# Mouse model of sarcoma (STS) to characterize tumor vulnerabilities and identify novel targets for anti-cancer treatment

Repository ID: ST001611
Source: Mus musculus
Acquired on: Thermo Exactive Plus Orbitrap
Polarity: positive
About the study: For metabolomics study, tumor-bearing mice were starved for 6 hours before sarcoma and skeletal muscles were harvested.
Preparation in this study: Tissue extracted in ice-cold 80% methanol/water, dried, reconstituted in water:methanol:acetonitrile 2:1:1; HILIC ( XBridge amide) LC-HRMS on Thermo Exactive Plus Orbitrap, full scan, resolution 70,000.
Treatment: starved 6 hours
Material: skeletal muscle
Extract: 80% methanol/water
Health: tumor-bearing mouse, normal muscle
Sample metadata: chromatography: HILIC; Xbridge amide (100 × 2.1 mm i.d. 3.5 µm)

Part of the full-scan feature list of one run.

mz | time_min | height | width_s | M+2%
667.230 | 8.68 | 1.0e5 | 7 | -
689.212 | 8.68 | 9.3e4 | 7 | -
325.113 | 8.68 | 9.0e4 | 7 | -
145.050 | 8.68 | 4.7e4 | 11 | -
852.436 | 8.68 | 3.9e4 | 9 | -
487.166 | 8.68 | 3.8e4 | 6 | -
649.219 | 8.68 | 3.8e4 | 7 | -
846.801 | 8.68 | 3.4e4 | 10 | -
109.029 | 8.68 | 3.1e4 | 10 | -
191.626 | 8.68 | 2.9e4 | 7 | -
218.109 | 8.68 | 2.1e4 | 6 | -
275.172 | 8.71 | 2.5e5 | 7 | -
160.108 | 8.71 | 1.7e5 | 9 | -
143.036 | 8.71 | 1.0e5 | 25 | -
303.178 | 8.71 | 6.9e4 | 7 | -
247.094 | 8.71 | 6.5e4 | 21 | -
260.172 | 8.71 | 3.9e4 | 6 | -
178.036 | 8.71 | 2.6e4 | 24 | -
114.092 | 8.73 | 3.4e5 | 29 | -
165.051 | 8.73 | 3.4e5 | 30 | -
144.033 | 8.73 | 1.1e5 | 25 | -
132.073 | 8.73 | 9.6e4 | 9 | -
104.992 | 8.73 | 6.7e4 | 24 | -
100.076 | 8.73 | 5.7e4 | 25 | -
112.051 | 8.73 | 4.5e4 | 24 | -
154.045 | 8.73 | 4.0e4 | 24 | -
145.109 | 8.73 | 3.8e4 | 13 | -
91.054 | 8.73 | 3.6e4 | 24 | -
156.071 | 8.73 | 3.6e4 | 17 | -
145.076 | 8.73 | 3.6e4 | 25 | -
213.160 | 8.73 | 2.9e4 | 23 | -
85.076 | 8.73 | 2.8e4 | 24 | -
118.083 | 8.73 | 2.8e4 | 13 | -
279.159 | 8.73 | 2.5e4 | 23 | -
371.037 | 8.73 | 2.4e4 | 20 | -
449.226 | 8.73 | 2.4e4 | 6 | -
158.081 | 8.73 | 2.1e4 | 24 | -
123.055 | 8.76 | 4.4e5 | 43 | -
136.062 | 8.76 | 3.5e5 | 16 | -
276.167 | 8.76 | 1.4e5 | 9 | -
243.176 | 8.76 | 1.2e5 | 15 | -
160.046 | 8.76 | 7.4e4 | 20 | -
97.991 | 8.76 | 6.9e4 | 25 | -
225.117 | 8.76 | 6.8e4 | 9 | -
101.008 | 8.76 | 5.3e4 | 26 | -
140.068 | 8.76 | 5.1e4 | 24 | -
102.968 | 8.76 | 4.2e4 | 25 | -
262.907 | 8.76 | 3.6e4 | 10 | -
156.084 | 8.76 | 3.3e4 | 10 | -
177.007 | 8.76 | 3.0e4 | 23 | -
118.091 | 8.76 | 2.8e4 | 13 | -
146.093 | 8.76 | 2.7e4 | 15 | -
144.982 | 8.76 | 2.6e4 | 10 | -
97.040 | 8.76 | 2.4e4 | 23 | -
200.023 | 8.76 | 2.2e4 | 23 | -
200.041 | 8.76 | 2.1e4 | 13 | -
178.059 | 8.78 | 1.2e5 | 20 | -
131.118 | 8.78 | 1.1e5 | 13 | -
142.948 | 8.78 | 1.1e5 | 17 | -
128.954 | 8.78 | 6.5e4 | 15 | -
164.930 | 8.78 | 5.7e4 | 14 | -
362.986 | 8.78 | 3.4e4 | 20 | -
176.023 | 8.78 | 3.2e4 | 20 | -
179.991 | 8.78 | 3.0e4 | 23 | -
74.071 | 8.78 | 2.9e4 | 23 | -
151.097 | 8.78 | 2.8e4 | 24 | -
128.071 | 8.81 | 4.2e5 | 15 | -
246.156 | 8.81 | 3.4e5 | 6 | -
72.081 | 8.81 | 1.2e5 | 17 | -
175.119 | 8.81 | 7.4e4 | 12 | -
76.076 | 8.81 | 5.8e4 | 15 | -
100.024 | 8.81 | 5.3e4 | 21 | -
329.006 | 8.81 | 4.9e4 | 30 | -
155.975 | 8.81 | 4.5e4 | 21 | -
120.102 | 8.81 | 4.4e4 | 19 | -
147.064 | 8.81 | 2.7e4 | 25 | -
392.288 | 8.81 | 2.6e4 | 24 | -
371.316 | 8.81 | 2.6e4 | 24 | -
222.113 | 8.81 | 2.2e4 | 23 | -
115.095 | 8.81 | 2.1e4 | 24 | -
158.013 | 8.83 | 5.5e5 | 24 | -
116.986 | 8.83 | 3.2e5 | 23 | -
194.033 | 8.83 | 1.7e5 | 8 | -
170.072 | 8.83 | 1.0e5 | 27 | -
232.125 | 8.83 | 6.6e4 | 7 | -
134.997 | 8.83 | 5.6e4 | 19 | -
118.069 | 8.83 | 4.8e4 | 30 | -
180.904 | 8.83 | 4.5e4 | 7 | -
119.019 | 8.83 | 4.4e4 | 20 | -
172.153 | 8.83 | 4.0e4 | 27 | -
166.052 | 8.83 | 3.6e4 | 25 | -
221.020 | 8.83 | 3.3e4 | 26 | -
154.942 | 8.83 | 3.1e4 | 24 | -
111.067 | 8.83 | 3.0e4 | 15 | -
146.165 | 8.83 | 2.6e4 | 15 | -
336.129 | 8.83 | 2.3e4 | 6 | -
173.985 | 8.83 | 2.1e4 | 17 | -
94.929 | 8.86 | 3.9e5 | 4 | -
144.928 | 8.86 | 1.0e5 | 6 | -
158.922 | 8.86 | 4.0e4 | 6 | -
